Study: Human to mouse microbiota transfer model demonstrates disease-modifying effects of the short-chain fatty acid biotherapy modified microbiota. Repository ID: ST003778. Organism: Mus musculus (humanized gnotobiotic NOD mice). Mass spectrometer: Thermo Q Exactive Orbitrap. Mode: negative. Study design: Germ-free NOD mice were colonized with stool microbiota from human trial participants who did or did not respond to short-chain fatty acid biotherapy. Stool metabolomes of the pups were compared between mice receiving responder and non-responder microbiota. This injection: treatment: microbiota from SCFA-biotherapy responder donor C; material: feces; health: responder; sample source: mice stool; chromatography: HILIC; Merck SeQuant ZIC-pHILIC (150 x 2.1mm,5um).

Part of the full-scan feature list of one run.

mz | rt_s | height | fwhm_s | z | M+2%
287.0770 | 630 | 3.5e6 | 31 | 1 | -
383.0692 | 631 | 3.8e6 | 21 | 1 | -
364.1508 | 631 | 2.8e6 | 16 | 1 | -
130.0872 | 632 | 1.8e7 | 15 | 1 | -
313.1518 | 632 | 5.3e6 | 14 | 1 | -
137.1043 | 632 | 5.0e6 | 15 | - | -
152.0021 | 633 | 8.5e6 | 15 | 1 | 5
202.0719 | 633 | 5.3e6 | 36 | 1 | -
252.0988 | 633 | 3.1e6 | 16 | 1 | -
323.0980 | 633 | 2.9e6 | 21 | - | -
161.0453 | 635 | 4.6e6 | 41 | 1 | -
139.0512 | 636 | 1.5e7 | 23 | - | -
277.0926 | 640 | 3.0e6 | 69 | - | -
180.9811 | 644 | 2.6e6 | 14 | - | -
206.0080 | 645 | 3.2e6 | 7 | - | -
162.0558 | 647 | 2.3e7 | 16 | - | -
160.0400 | 648 | 3.1e6 | 16 | - | -
206.0455 | 649 | 5.7e8 | 15 | 1 | 1
227.0228 | 649 | 2.7e8 | 18 | 1 | 4
163.0610 | 649 | 2.3e7 | 31 | 1 | -
413.0983 | 649 | 7.7e6 | 13 | 1 | -
139.0399 | 649 | 3.4e6 | 21 | - | -
370.1134 | 649 | 3.1e6 | 14 | 1 | -
269.0416 | 649 | 3.0e6 | 16 | 1 | -
434.0754 | 649 | 2.8e6 | 12 | - | -
135.0310 | 650 | 9.3e6 | 15 | 1 | -
245.0485 | 650 | 3.7e6 | 16 | - | -
305.0698 | 651 | 1.7e7 | 16 | 1 | 7
191.0017 | 651 | 1.0e7 | 15 | - | -
269.0660 | 651 | 4.6e6 | 21 | - | -
206.0252 | 651 | 4.1e6 | 17 | - | -
152.0310 | 652 | 1.0e7 | 16 | 2 | -
267.0732 | 653 | 5.5e7 | 15 | 1 | 2
270.0726 | 653 | 3.9e6 | 14 | - | -
351.0553 | 653 | 2.8e6 | 14 | - | -
289.0553 | 654 | 3.0e6 | 15 | - | -
183.0296 | 654 | 4.1e6 | 18 | - | -
266.0892 | 655 | 8.5e6 | 17 | 1 | -
217.1079 | 656 | 3.3e6 | 15 | 1 | -
226.0355 | 658 | 1.6e7 | 17 | - | -
286.0929 | 659 | 9.7e6 | 31 | 1 | -
231.0507 | 659 | 2.8e6 | 17 | - | -
241.1080 | 661 | 7.8e6 | 14 | 1 | -
159.0773 | 667 | 6.2e6 | 17 | - | -
119.0348 | 667 | 3.7e6 | 22 | - | -
206.0820 | 667 | 3.2e6 | 16 | - | -
229.0715 | 670 | 6.0e6 | 21 | 1 | -
137.0355 | 670 | 2.7e6 | 22 | - | -
177.0403 | 671 | 1.5e7 | 16 | 1 | 1
222.0631 | 674 | 2.3e7 | 17 | 1 | 1
202.0178 | 674 | 3.7e6 | 15 | - | -
247.1186 | 675 | 5.9e6 | 15 | 1 | -
187.0974 | 675 | 4.8e6 | 12 | 1 | -
244.0468 | 675 | 2.9e6 | 16 | - | -
158.0457 | 677 | 2.1e7 | 24 | 1 | -
148.0437 | 681 | 3.9e6 | 16 | - | -
289.0927 | 681 | 3.4e6 | 22 | - | -
179.0560 | 683 | 1.1e7 | 26 | 1 | 9
155.0461 | 685 | 5.7e6 | 16 | 1 | -
292.1048 | 687 | 2.9e6 | 25 | 1 | -
217.0716 | 690 | 9.8e6 | 22 | 1 | 2
221.0665 | 690 | 5.2e6 | 26 | - | -
203.0826 | 695 | 3.7e6 | 17 | 1 | -
124.9913 | 696 | 8.1e6 | 14 | 1 | 5
193.0716 | 698 | 7.6e6 | 28 | 1 | -
266.0893 | 701 | 6.1e6 | 19 | 1 | 6
182.0458 | 704 | 8.0e6 | 18 | 1 | -
222.0982 | 704 | 3.7e6 | 18 | - | -
153.0391 | 705 | 2.9e6 | 18 | 2 | -
307.0856 | 706 | 4.0e6 | 16 | 1 | 7
163.0611 | 709 | 5.5e6 | 26 | 1 | 3
151.0260 | 710 | 3.5e6 | 14 | - | -
242.0780 | 714 | 2.6e6 | 16 | 1 | -
290.0879 | 718 | 5.7e7 | 34 | 1 | -
214.0720 | 718 | 2.6e6 | 17 | 1 | -
252.0735 | 719 | 3.4e6 | 16 | - | -
283.0392 | 723 | 4.1e6 | 15 | - | -
301.1039 | 727 | 1.4e7 | 23 | - | -
149.0454 | 731 | 5.7e7 | 20 | 1 | 1
197.0124 | 733 | 1.7e7 | 14 | 1 | 5
294.0842 | 738 | 5.6e6 | 23 | 1 | -
275.0769 | 738 | 3.2e6 | 20 | - | -
209.0665 | 738 | 3.2e6 | 34 | - | -
251.0771 | 738 | 2.8e6 | 37 | - | -
105.0192 | 739 | 6.5e6 | 16 | 1 | -
116.0716 | 741 | 6.3e6 | 17 | 1 | -
228.9316 | 742 | 4.7e6 | 92 | - | -
254.0668 | 743 | 1.5e7 | 32 | 1 | -
263.0559 | 744 | 3.6e6 | 16 | - | -
165.0403 | 745 | 5.1e6 | 16 | 1 | -
221.0665 | 748 | 3.8e6 | 23 | - | -
100.9855 | 749 | 1.5e7 | 164 | - | -
323.0986 | 749 | 3.4e6 | 26 | 1 | -
184.9678 | 753 | 5.5e6 | 113 | - | -
200.0675 | 753 | 2.9e6 | 19 | - | -
227.0229 | 755 | 5.0e7 | 18 | 1 | 1
188.9392 | 756 | 8.2e6 | 96 | - | -
359.1568 | 758 | 1.1e7 | 25 | 1 | -
162.9599 | 758 | 5.3e6 | 94 | - | -
222.0404 | 758 | 4.3e6 | 16 | 1 | -
